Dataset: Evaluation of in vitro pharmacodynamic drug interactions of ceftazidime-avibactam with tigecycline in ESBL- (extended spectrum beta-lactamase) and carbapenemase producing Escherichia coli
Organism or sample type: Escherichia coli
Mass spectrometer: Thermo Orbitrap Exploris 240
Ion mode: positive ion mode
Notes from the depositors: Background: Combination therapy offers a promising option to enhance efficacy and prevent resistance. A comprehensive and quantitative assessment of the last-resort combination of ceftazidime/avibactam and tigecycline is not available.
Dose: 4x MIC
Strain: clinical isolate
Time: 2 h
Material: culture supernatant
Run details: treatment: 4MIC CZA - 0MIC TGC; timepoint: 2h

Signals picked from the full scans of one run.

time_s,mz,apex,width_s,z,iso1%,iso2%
464,120.0805,2.5e6,6,-,-,-
464,447.2445,1.7e6,6,1,18,-
464,555.3856,1.6e6,11,-,-,-
464,303.2023,1.2e6,14,1,15,-
464,373.2078,7.5e5,6,-,-,-
464,589.3659,5.6e5,8,-,-,-
464,400.2187,5.4e5,7,-,-,-
464,162.1123,5.4e5,8,-,-,-
465,225.0980,5.3e6,7,1,9,-
465,290.1707,5.0e6,6,1,14,-
465,740.3923,6.7e5,9,1,42,-
466,173.1283,3.3e6,7,1,9,-
466,201.1232,2.7e6,7,1,10,-
467,143.0813,1.2e6,8,-,-,-
467,300.2027,1.1e6,7,1,19,-
467,215.1268,9.5e5,5,-,-,-
467,272.1966,3.1e6,6,1,14,-
467,554.2923,1.7e6,10,1,25,-
467,199.1076,1.5e6,6,-,-,-
467,452.1901,1.4e6,7,1,18,8
467,277.0849,9.7e5,6,-,-,-
467,173.0919,9.2e5,6,-,-,-
467,454.2656,6.1e5,8,1,19,-
467,360.2683,5.6e5,15,-,-,-
468,259.1531,8.3e5,5,-,-,-
468,436.2162,7.9e5,6,-,-,-
469,150.0581,6.5e6,9,-,-,-
469,570.3238,4.2e6,9,1,26,-
469,246.1446,1.6e6,6,1,15,-
469,129.1021,8.4e5,6,-,-,-
469,74.0599,7.9e5,11,-,-,-
469,157.0970,6.7e5,6,-,-,-
470,120.0806,2.3e6,13,-,-,-
470,721.3866,8.3e5,15,1,42,-
471,230.1497,3.9e6,6,1,11,-
471,359.2649,2.8e6,18,-,-,-
471,341.1816,2.5e6,6,1,19,-
471,271.1529,6.7e5,4,-,-,-
471,424.2076,6.3e5,7,1,23,-
472,222.0759,1.2e6,5,-,-,-
472,302.1707,1.1e6,6,1,14,-
472,572.3284,8.3e5,6,1,31,-
474,778.4078,9.3e5,13,1,44,-
474,461.2601,8.3e5,5,1,23,-
474,148.0966,6.5e5,7,-,-,-
474,412.1823,5.6e5,6,-,-,-
475,719.4173,1.6e6,5,1,31,-
475,546.3127,1.3e6,5,1,29,-
475,213.1596,1.1e6,7,1,14,-
475,398.1684,9.3e5,6,-,-,-
475,143.1177,9.3e5,6,-,-,-
476,405.2129,3.9e6,13,1,21,-
476,90.0548,8.9e5,18,-,-,-
476,227.6547,8.1e5,20,2,27,-
476,364.1975,5.7e5,13,1,18,-
478,378.1696,5.7e5,6,-,-,-
478,206.1020,5.3e5,6,-,-,-
479,879.4553,1.5e6,11,1,57,-
479,598.3300,1.1e6,10,1,31,-
479,674.3496,7.5e5,9,1,31,15
479,261.1442,6.8e6,5,1,11,-
479,277.1179,3.4e6,5,1,16,-
479,357.2129,3.0e6,9,-,-,-
479,175.1075,2.9e6,12,1,7,-
479,535.2505,1.9e6,6,1,28,-
479,129.1020,7.1e5,7,-,-,-
479,447.2445,7.0e5,5,-,-,-
479,294.1445,5.6e5,7,-,-,-
480,258.1558,5.9e6,4,-,-,-
480,214.1296,3.9e6,5,-,-,-
480,104.0704,3.7e6,4,1,4,-
480,290.1707,3.7e6,6,1,13,-
480,188.1046,1.2e6,12,-,-,-
480,346.1968,1.0e6,5,-,-,-
480,342.2383,8.2e5,4,1,20,-
480,162.1122,7.7e5,6,-,-,-
480,328.2227,7.6e5,4,-,-,-
480,143.0813,6.2e5,4,-,-,-
480,280.1362,6.1e5,6,-,-,-
480,441.2339,5.9e5,4,-,-,-
481,217.0816,4.1e6,4,1,10,-
481,344.1449,6.6e5,9,-,-,-
482,267.1007,1.0e6,12,1,14,-
482,187.0714,6.0e5,6,-,-,-
483,338.0498,1.0e6,10,-,-,-
483,187.1119,9.8e5,9,-,-,-
483,340.0468,7.3e5,11,-,-,-
483,715.0624,5.7e5,11,-,-,-
484,201.1231,1.8e6,9,-,-,-
484,74.0599,1.2e6,6,-,-,-
484,285.0466,7.3e5,11,-,-,-
484,713.0655,7.3e5,10,-,-,-
484,711.0683,6.3e5,11,-,-,-
486,241.1544,8.1e5,12,1,13,-
486,182.0480,5.7e5,5,-,-,-
486,247.1109,5.4e5,22,-,-,-
487,305.1339,5.1e6,5,1,13,-
487,277.0848,3.6e6,7,1,12,5
487,130.0496,2.2e6,6,-,-,-
487,211.1438,9.4e5,11,1,12,-
488,265.1543,9.4e5,12,1,20,-
488,148.0602,8.7e5,9,-,-,-
488,424.2073,8.6e5,6,1,18,-
488,463.1852,6.3e5,6,1,27,-
488,292.1288,6.2e5,8,-,-,-
489,166.0860,5.2e6,9,-,-,-
489,185.0918,1.2e6,6,1,10,-
489,359.2648,1.0e6,6,1,19,-
489,227.1388,5.6e5,26,-,-,-
489,279.1699,5.5e5,15,1,21,-
490,344.1811,6.2e6,8,1,18,-
490,225.1231,8.5e5,11,1,18,-
490,229.1180,7.7e5,10,1,14,-
490,447.2443,7.4e5,6,1,23,-
490,258.1081,7.3e5,5,1,20,-
490,385.2189,5.5e5,14,-,-,-
491,261.1442,5.7e6,5,1,13,54
491,72.0806,5.4e6,6,-,-,-
491,86.0962,5.3e6,9,-,-,-
491,192.0864,4.8e6,6,1,7,-
491,130.0496,2.8e6,5,1,5,-
491,174.0871,2.7e6,6,-,-,-
491,230.1496,2.7e6,7,1,11,-
491,257.1493,2.6e6,11,1,13,-
491,253.1180,1.7e6,6,-,-,-
491,169.0969,1.4e6,6,1,12,-
491,401.2866,1.2e6,6,1,22,-
491,410.2030,1.1e6,4,-,-,-
491,267.1084,1.1e6,5,1,11,-
491,199.1074,1.0e6,7,1,11,-
491,336.1585,9.2e5,6,-,-,-
491,531.2764,9.1e5,5,1,23,-
491,320.1811,8.4e5,9,-,-,-
491,291.1335,7.2e5,10,1,19,18
491,305.1128,6.8e5,6,1,19,-
491,102.0548,6.7e5,6,-,-,-
491,239.1387,6.5e5,11,1,22,-
491,322.1393,5.8e5,6,-,-,-
491,207.0796,5.7e5,5,-,-,-
491,281.1492,5.6e5,11,1,18,-
491,527.2814,5.5e5,6,-,-,-
491,452.2133,5.4e5,6,1,23,-
491,197.1282,5.3e5,15,1,13,-
491,295.1648,5.1e5,11,1,24,-
491,291.0971,7.9e5,6,-,-,-
491,171.0762,6.6e5,5,-,-,-
492,118.0860,5.5e6,8,-,-,-
493,162.9975,4.6e6,4,-,-,-
493,184.9795,3.3e6,4,-,-,-
493,242.9381,1.5e6,3,-,-,-
493,299.9594,1.3e6,3,-,-,-
493,297.1893,1.2e6,3,-,-,-
493,319.1711,9.6e5,3,-,-,-
493,279.1311,9.0e5,4,-,-,-
493,233.0869,7.1e5,3,-,-,-
493,265.1156,6.3e5,4,-,-,-
493,423.2695,5.1e5,6,-,-,-
494,174.0135,6.1e6,5,1,7,-
494,252.9668,2.4e6,4,-,-,-
494,614.8173,2.2e6,8,1,11,58
494,242.0009,7.3e5,6,-,-,-
494,388.9416,7.1e5,4,-,-,-
494,445.9628,6.8e5,5,-,-,-
494,210.0499,5.9e5,9,-,-,-
495,624.8460,5.4e6,7,1,10,28
495,692.8332,3.6e6,6,1,14,36
495,828.8077,1.7e6,6,1,24,35
495,750.7916,1.2e6,7,-,-,-
495,752.7886,8.7e5,7,-,-,-
496,634.8748,6.5e6,6,1,11,4
496,352.8971,5.9e6,8,1,5,31
496,556.8588,5.7e6,7,1,9,37
496,702.8620,4.4e6,6,1,13,5
496,160.0342,3.3e6,9,1,5,-
496,760.8204,2.7e6,6,1,13,32
496,770.8492,2.6e6,6,1,15,-
496,176.0655,1.9e6,9,-,-,-
496,838.8363,1.8e6,6,-,-,-
496,162.0499,1.3e6,9,1,11,-
496,296.0089,1.3e6,7,1,10,-
496,284.9097,9.1e5,8,-,-,-
496,818.7788,9.0e5,7,1,17,65
496,896.7950,6.1e5,6,1,25,27
496,886.7660,5.4e5,7,1,26,54
496,194.0220,5.4e5,9,-,-,-
497,294.9384,2.6e6,7,1,6,-
497,682.8043,1.8e6,8,1,13,55
497,312.0402,6.2e5,7,-,-,-
498,298.0246,5.3e5,7,-,-,-
499,122.0809,5.9e6,6,-,-,-
500,410.8558,4.4e6,10,1,6,60
500,478.8430,2.6e6,9,1,8,-
500,548.8271,1.7e6,8,1,8,14
500,395.0774,1.0e6,6,1,18,-
500,297.1892,7.9e5,4,-,-,-
501,400.8271,2.7e6,6,-,-,-
501,402.8241,2.6e6,6,-,-,-
501,342.8684,2.1e6,6,-,-,-
501,327.0899,1.9e6,6,1,14,-
501,468.8143,1.8e6,5,-,-,-
